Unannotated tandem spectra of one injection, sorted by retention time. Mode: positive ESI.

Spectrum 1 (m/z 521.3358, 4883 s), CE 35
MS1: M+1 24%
**DOMINANT** 185.0345
**MAJOR** 503.3964	504.3924
**MINOR** 186.0051

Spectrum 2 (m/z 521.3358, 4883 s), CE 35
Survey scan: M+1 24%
**DOMINANT** 185.0530	504.4484	505.4981
**MAJOR** 186.0062
**MINOR** 187.0190
**TRACE** 503.5169

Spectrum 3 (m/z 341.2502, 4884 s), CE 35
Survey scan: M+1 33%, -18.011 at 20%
**DOMINANT** 323.2504
**TRACE** 109.0311	121.0726	135.1584	146.9465	217.1288	245.2137	247.2230	305.2192

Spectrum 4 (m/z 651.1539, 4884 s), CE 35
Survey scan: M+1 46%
**DOMINANT** 271.0528	519.2238
**MINOR** 633.4856
**TRACE** 403.2161	433.1629	475.1548	501.0517	565.2435	632.5751

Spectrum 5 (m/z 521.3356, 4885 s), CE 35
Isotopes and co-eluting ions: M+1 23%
**DOMINANT** 185.0663	503.3965

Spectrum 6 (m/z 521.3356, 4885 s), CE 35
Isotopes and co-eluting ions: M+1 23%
**DOMINANT** 185.0172	503.4505
**MAJOR** 504.5056
**MINOR** 186.0832

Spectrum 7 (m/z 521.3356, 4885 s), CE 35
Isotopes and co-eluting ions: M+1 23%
**DOMINANT** 185.0587	504.4030
**MAJOR** 186.0024	505.4720
**MINOR** 186.9888

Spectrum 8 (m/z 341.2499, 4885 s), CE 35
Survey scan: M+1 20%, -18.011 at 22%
**DOMINANT** 323.2510
**TRACE** 121.0929	135.1082	149.0916	161.0476	217.1276	231.1815	245.1714	305.3408

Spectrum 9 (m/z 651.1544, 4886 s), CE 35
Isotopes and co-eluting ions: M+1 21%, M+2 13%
**DOMINANT** 271.1517	519.1410
**MINOR** 433.1318	565.1155
**TRACE** 403.2543	606.6959	632.5040	633.3218

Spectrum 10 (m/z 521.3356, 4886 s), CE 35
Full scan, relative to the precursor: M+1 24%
**DOMINANT** 185.0625	503.3625
**MINOR** 184.1621

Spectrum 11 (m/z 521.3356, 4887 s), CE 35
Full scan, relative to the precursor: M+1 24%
**DOMINANT** 184.9941	503.4366
**MAJOR** 504.4358
**MINOR** 186.0760

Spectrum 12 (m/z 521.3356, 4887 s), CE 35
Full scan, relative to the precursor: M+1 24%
**DOMINANT** 185.0238	504.4296
**MAJOR** 186.0666	505.4464
**MINOR** 187.1152

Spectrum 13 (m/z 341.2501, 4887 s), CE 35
**DOMINANT** 323.2154
**MINOR** 247.2000
**TRACE** 121.0501	135.0683	149.0874	161.0733	217.1363	245.2434	305.2576

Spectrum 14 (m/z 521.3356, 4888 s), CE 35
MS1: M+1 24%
**DOMINANT** 184.9904	503.3963

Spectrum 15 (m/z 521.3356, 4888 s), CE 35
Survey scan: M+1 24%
**DOMINANT** 185.0565	503.4432
**MAJOR** 504.4498
**MINOR** 186.0863

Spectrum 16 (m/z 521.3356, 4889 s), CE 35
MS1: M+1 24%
**DOMINANT** 185.0206	505.4449
**MAJOR** 186.0592	187.0945
**TRACE** 503.6025

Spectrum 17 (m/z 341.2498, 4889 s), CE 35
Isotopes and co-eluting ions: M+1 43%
**DOMINANT** 323.2684
**MINOR** 247.2740
**TRACE** 121.0817	135.0291	149.0563	161.0929	217.2004	231.2113	305.1966

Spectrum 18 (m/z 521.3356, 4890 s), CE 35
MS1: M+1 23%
**DOMINANT** 185.0352	503.3969
**TRACE** 184.1700

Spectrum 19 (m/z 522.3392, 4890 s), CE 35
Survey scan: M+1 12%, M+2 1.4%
**DOMINANT** 185.0385	503.4026
**MAJOR** 504.4773
**MINOR** 186.0170

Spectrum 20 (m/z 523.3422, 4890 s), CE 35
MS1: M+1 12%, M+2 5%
**DOMINANT** 185.0392	504.4547
**MAJOR** 186.0466	505.5173
**MINOR** 187.0224

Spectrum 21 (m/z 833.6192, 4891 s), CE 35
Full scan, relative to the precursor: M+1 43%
**DOMINANT** 497.4094
**MINOR** 419.4343

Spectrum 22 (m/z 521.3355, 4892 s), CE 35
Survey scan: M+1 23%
**DOMINANT** 185.0251	503.4059

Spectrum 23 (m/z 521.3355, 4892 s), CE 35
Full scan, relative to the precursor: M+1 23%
**DOMINANT** 185.0402	503.4519
**MAJOR** 504.3934
**MINOR** 186.1146

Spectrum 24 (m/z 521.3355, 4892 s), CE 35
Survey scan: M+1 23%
**DOMINANT** 185.0157	504.4282
**MAJOR** 186.0311	505.4104
**MINOR** 187.1171
**TRACE** 503.4127

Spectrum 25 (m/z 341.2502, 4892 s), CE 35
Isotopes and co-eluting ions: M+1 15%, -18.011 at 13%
**DOMINANT** 323.2515
**MINOR** 247.2195
**TRACE** 121.0747	135.1579	149.1530	160.9719	231.1409	305.3067

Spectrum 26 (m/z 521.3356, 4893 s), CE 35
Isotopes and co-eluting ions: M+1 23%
**DOMINANT** 185.0082	503.5675
**TRACE** 502.7935

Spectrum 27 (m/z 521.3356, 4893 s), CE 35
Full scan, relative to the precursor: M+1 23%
**DOMINANT** 185.0126	503.4356
**MAJOR** 504.4625
**MINOR** 186.0976

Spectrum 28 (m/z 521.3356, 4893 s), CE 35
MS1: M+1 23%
**DOMINANT** 184.9913	504.4374
**MAJOR** 186.0620	505.4421
**MINOR** 187.0320

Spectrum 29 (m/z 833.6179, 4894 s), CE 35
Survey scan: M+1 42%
**DOMINANT** 497.4266
**MINOR** 419.3511

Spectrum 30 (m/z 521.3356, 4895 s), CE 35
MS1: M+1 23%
**DOMINANT** 185.0261	503.3919
**MINOR** 184.3542

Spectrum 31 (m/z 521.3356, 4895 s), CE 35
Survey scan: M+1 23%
**DOMINANT** 185.0444	503.4560
**MINOR** 504.4980
**TRACE** 186.1018

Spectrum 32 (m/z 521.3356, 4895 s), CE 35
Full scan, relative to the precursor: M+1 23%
**DOMINANT** 185.0403	504.3570
**MAJOR** 186.0246	505.4534
**MINOR** 187.0837

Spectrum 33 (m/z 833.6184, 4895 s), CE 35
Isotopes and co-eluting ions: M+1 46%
**DOMINANT** 497.3994
**MINOR** 419.3824

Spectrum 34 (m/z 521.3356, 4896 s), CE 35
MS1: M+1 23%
**DOMINANT** 185.0088	503.4758

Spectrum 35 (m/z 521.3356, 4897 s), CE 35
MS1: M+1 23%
**DOMINANT** 185.0265	503.4473
**MAJOR** 504.5099
**MINOR** 186.0959

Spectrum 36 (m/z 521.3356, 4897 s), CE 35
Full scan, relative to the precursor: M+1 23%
**DOMINANT** 185.0072	504.4426
**MAJOR** 186.0371	505.5590
**MINOR** 187.1107

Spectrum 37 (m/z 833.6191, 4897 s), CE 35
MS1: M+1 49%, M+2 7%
**DOMINANT** 497.4199
**MINOR** 419.4447

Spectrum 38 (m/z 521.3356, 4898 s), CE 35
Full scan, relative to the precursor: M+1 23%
**DOMINANT** 185.0063	503.4084

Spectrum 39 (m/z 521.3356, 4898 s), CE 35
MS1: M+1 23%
**DOMINANT** 184.9947	503.4539
**MAJOR** 504.4323
**MINOR** 186.0169

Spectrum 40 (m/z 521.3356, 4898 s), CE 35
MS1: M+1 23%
**DOMINANT** 185.0077	504.3889
**MAJOR** 186.0149	505.5018
**MINOR** 187.1346

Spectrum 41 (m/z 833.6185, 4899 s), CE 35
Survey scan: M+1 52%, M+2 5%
**DOMINANT** 497.4295
**MINOR** 419.3684

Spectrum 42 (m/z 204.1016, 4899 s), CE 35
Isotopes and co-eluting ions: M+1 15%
**DOMINANT** 189.0422
**MINOR** 162.9392	187.9904
**TRACE** 106.9612	135.0267	146.9793	148.0164	162.0108	174.0578	176.0307

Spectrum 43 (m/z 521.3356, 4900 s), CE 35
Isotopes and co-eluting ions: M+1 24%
**DOMINANT** 184.9915	503.3837

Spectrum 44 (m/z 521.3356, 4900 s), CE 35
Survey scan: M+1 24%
**DOMINANT** 185.0186	503.4155
**MAJOR** 504.4276
**MINOR** 186.0097

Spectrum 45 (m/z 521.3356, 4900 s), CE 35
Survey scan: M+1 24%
**DOMINANT** 185.0210	504.4473
**MAJOR** 186.0193	505.5209
**MINOR** 187.1213
**TRACE** 503.7044

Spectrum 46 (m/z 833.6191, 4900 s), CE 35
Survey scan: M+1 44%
**DOMINANT** 497.4040
**MINOR** 419.3542

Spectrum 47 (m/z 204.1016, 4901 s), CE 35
**DOMINANT** 189.1322
**MINOR** 147.0395	163.0397	188.1686
**TRACE** 107.0223	134.0159	147.9816	174.0392	176.1385

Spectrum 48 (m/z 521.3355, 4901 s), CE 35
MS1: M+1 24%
**DOMINANT** 185.0027	503.4608

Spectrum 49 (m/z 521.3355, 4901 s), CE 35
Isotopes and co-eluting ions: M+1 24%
**DOMINANT** 185.0231	503.4399
**MAJOR** 504.5215
**MINOR** 186.0130

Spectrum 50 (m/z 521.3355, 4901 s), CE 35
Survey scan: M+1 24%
**DOMINANT** 185.0088	504.4052
**MAJOR** 186.0253	505.4424
**MINOR** 187.0662

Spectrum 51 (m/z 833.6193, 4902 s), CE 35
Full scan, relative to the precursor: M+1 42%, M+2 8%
**DOMINANT** 497.4460
**MINOR** 419.3867

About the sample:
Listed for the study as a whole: Petroselinum crispum, blank sample
Instrument: LTQ-FT (Thermo Fisher Scientific)
Sample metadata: organism: Petroselinum crispum; treatment: cultivation shelf grown, 15N labeled; cultivar: Paramount; tissue: shoot
Study: LC-MS analysis of parsley
